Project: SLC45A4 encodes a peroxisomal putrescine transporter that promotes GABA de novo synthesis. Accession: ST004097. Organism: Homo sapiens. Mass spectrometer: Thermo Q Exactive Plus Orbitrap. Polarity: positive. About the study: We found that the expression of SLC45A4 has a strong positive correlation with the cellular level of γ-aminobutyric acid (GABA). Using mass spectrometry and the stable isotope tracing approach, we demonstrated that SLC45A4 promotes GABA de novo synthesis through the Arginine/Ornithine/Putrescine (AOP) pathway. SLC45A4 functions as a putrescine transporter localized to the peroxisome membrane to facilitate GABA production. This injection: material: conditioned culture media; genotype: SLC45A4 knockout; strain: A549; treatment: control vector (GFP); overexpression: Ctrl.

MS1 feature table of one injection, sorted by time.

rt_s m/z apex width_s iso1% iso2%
1008 451.288 4.2e4 3 - -
1008 182.139 3.8e4 4 - -
1008 211.096 6.8e4 3 - -
1008 724.469 4.9e4 75 - -
1008 214.180 4.1e4 8 - -
1009 355.233 7.4e4 194 - -
1009 98.072 4.0e4 10 - -
1009 242.175 1.2e5 186 - -
1009 192.123 8.5e4 358 - -
1009 97.065 6.5e4 170 - -
1009 190.107 3.8e4 7 - -
1009 328.145 7.1e4 141 - -
1009 211.133 4.2e4 6 - -
1009 226.165 3.7e4 5 - -
1010 228.150 5.9e4 83 - -
1010 219.110 4.3e4 5 - -
1010 206.102 4.0e4 6 - -
1010 161.081 1.1e5 399 - -
1010 100.087 4.3e4 64 - -
1010 268.176 3.9e4 4 - -
1010 247.034 3.7e4 4 - -
1012 191.091 5.1e4 419 - -
1012 141.091 4.4e4 79 - -
1012 128.107 4.4e4 53 - -
1012 124.040 3.9e4 6 - -
1012 211.096 6.1e4 2 - -
1012 376.211 5.4e4 33 - -
1012 206.129 4.5e4 8 - -
1012 240.108 4.1e4 24 - -
1012 252.189 3.9e4 7 - -
1012 125.096 3.8e4 4 - -
1012 125.032 6.6e4 100 - -
1012 150.091 4.6e4 37 - -
1012 186.149 4.0e4 16 - -
1012 183.113 4.0e4 5 - -
1012 196.133 3.9e4 14 - -
1012 222.149 3.7e4 3 - -
1013 399.249 4.9e4 55 - -
1013 142.939 4.8e4 87 - -
1013 451.288 4.1e4 3 - -
1013 139.075 4.1e4 31 - -
1013 178.107 9.0e4 365 - -
1013 173.129 4.1e4 4 - -
1013 606.369 4.1e4 16 - -
1014 180.095 5.4e4 642 - -
1014 211.095 6.7e4 7 - -
1016 184.097 4.3e4 7 - -
1016 198.185 4.3e4 26 - -
1016 202.107 4.0e4 12 - -
1016 429.275 3.9e4 2 - -
1016 281.159 4.2e4 3 - -
1017 351.178 5.2e4 117 - -
1017 256.263 4.4e4 8 - -
1017 173.129 4.3e4 5 - -
1017 84.045 3.7e4 8 - -
1017 178.022 1.5e5 134 - -
1017 103.051 5.3e4 106 - -
1017 225.110 4.3e4 14 - -
1018 481.317 7.2e4 93 - -
1018 124.039 4.1e4 7 - -
1018 371.252 6.2e4 134 - -
1018 143.082 4.3e4 26 - -
1018 261.131 4.2e4 41 - -
1019 218.139 4.3e4 9 - -
1019 201.123 3.9e4 12 - -
1019 343.144 4.7e4 4 - -
1019 240.108 4.0e4 8 - -
1020 126.092 4.0e4 4 - -
1020 164.930 1.6e5 151 - -
1020 120.102 4.3e4 58 - -
1021 211.096 6.6e4 10 - -
1021 151.087 5.0e4 12 - -
1021 266.160 4.1e4 23 - -
1021 123.117 4.1e4 20 - -
1021 564.359 5.0e4 285 - -
1021 302.196 4.0e4 10 - -
1021 415.779 3.9e4 4 - -
1021 259.115 4.7e4 61 - -
1021 216.159 4.1e4 23 - -
1021 327.201 3.9e4 12 - -
1022 267.120 6.3e4 149 - -
1022 187.144 4.0e4 28 - -
1022 194.139 3.8e4 19 - -
1022 181.134 4.1e4 32 - -
1022 395.239 3.9e4 1 - -
1022 211.096 5.6e4 6 - -
1022 130.123 4.1e4 21 - -
1023 211.133 4.0e4 8 - -
1023 126.066 3.9e4 12 - -
1024 301.205 1.1e5 364 - -
1024 168.066 4.3e4 9 - -
1024 429.275 4.1e4 9 - -
1025 199.046 4.1e4 24 - -
1025 448.276 3.9e4 6 - -
1025 213.160 3.7e4 5 - -
1025 176.092 4.2e4 17 - -
1025 433.284 4.1e4 28 - -
1025 280.175 4.0e4 6 - -
1025 184.097 4.1e4 4 - -
1025 214.180 4.1e4 10 - -
1025 281.159 4.0e4 6 - -
1025 473.301 3.8e4 2 - -
1026 182.139 3.9e4 12 - -
1026 219.110 4.4e4 20 - -
1026 268.175 4.3e4 9 - -
1026 186.953 4.0e4 9 - -
1026 202.107 3.7e4 4 - -
1027 376.211 4.1e4 3 - -
1027 114.055 4.0e4 6 - -
1028 141.102 4.4e4 76 - -
1028 203.053 4.0e4 7 - -
1028 278.211 3.9e4 7 - -
1028 225.110 4.4e4 5 - -
1028 222.149 3.9e4 3 - -
1028 196.133 3.9e4 29 - -
1029 205.107 4.2e4 52 - -
1030 211.096 5.4e4 5 - -
1030 173.129 4.3e4 11 - -
1030 134.118 4.3e4 34 - -
1031 268.175 3.8e4 4 - -
1031 186.953 3.8e4 5 - -
1031 214.180 4.5e4 11 - -
1031 158.922 5.0e4 131 - -
1032 211.096 4.8e4 3 - -
1032 183.061 4.5e4 14 - -
1033 249.073 3.9e4 5 - -
1033 211.095 5.7e4 8 - -
1034 302.196 4.1e4 6 - -
1034 184.097 3.7e4 6 - -
1034 218.139 3.7e4 8 - -
1034 186.995 4.7e4 61 - -
1034 143.082 3.9e4 8 - -
1034 354.264 3.7e4 8 - -
1035 429.275 4.2e4 9 - -
1035 252.189 3.9e4 12 - -
1037 107.071 1.3e5 321 - -
1037 123.117 3.7e4 9 - -
1037 99.081 4.3e4 36 - -
1038 247.004 7.2e4 85 - -
1038 415.779 4.4e4 5 - -
1038 184.097 3.9e4 20 - -
1039 108.081 4.0e4 2 - -
1039 200.989 5.0e4 65 - -
1039 173.129 4.4e4 6 - -
1040 219.110 4.2e4 9 - -
1040 201.073 5.8e4 130 - -
1040 255.120 4.3e4 49 - -
1040 202.107 4.1e4 9 - -
1040 473.301 4.0e4 11 - -
1041 420.279 4.0e4 3 - -
1041 213.153 6.2e4 357 - -
1041 344.207 4.3e4 12 - -
1042 197.089 6.0e4 98 - -
1042 211.096 5.0e4 9 - -
1042 212.128 3.9e4 4 - -
1042 606.369 4.7e4 35 - -
1042 173.129 3.7e4 2 - -
1043 180.138 3.8e4 14 - -
1044 345.231 8.8e4 261 - -
1044 166.052 4.7e4 42 - -
1044 302.269 4.1e4 18 - -
1044 217.118 4.3e4 45 - -
1045 211.096 5.4e4 5 - -
1045 124.039 3.8e4 8 - -
1045 168.066 4.2e4 4 - -
1046 244.166 6.7e4 70 - -
1046 159.113 5.0e4 100 - -
1046 184.889 4.6e4 54 - -
1046 183.062 3.9e4 26 - -
1046 176.092 3.7e4 5 - -
1046 214.180 3.8e4 9 - -
1046 173.129 3.8e4 13 - -
1047 186.953 3.8e4 8 - -
1047 272.170 1.9e5 215 - -
1047 504.338 1.1e5 309 - -
1047 393.265 9.3e4 167 37 -
1047 144.927 7.8e4 70 - -
1047 372.259 5.9e4 192 - -
1047 280.954 4.5e4 41 - -
1047 212.128 4.0e4 6 - -
1047 219.110 4.0e4 11 - -
1047 126.055 3.9e4 7 - -
1047 191.103 4.2e4 31 - -
1048 592.390 9.2e4 219 - -
1048 200.968 4.1e4 10 - -
1048 218.139 3.9e4 19 - -
1048 680.442 6.5e4 182 - -
1048 119.082 6.0e4 157 - -
1048 211.095 5.4e4 9 - -
1048 429.275 4.7e4 17 - -
1048 225.110 4.6e4 18 - -
1048 222.062 4.5e4 24 - -
1049 228.144 1.0e5 171 - -
1049 169.126 1.0e5 403 - -
1049 143.082 3.9e4 6 - -
1049 407.262 4.3e4 3 - -
1049 241.105 4.1e4 13 - -
1049 171.113 3.8e4 5 - -
1049 446.260 3.7e4 4 - -
1050 228.159 3.7e4 7 - -
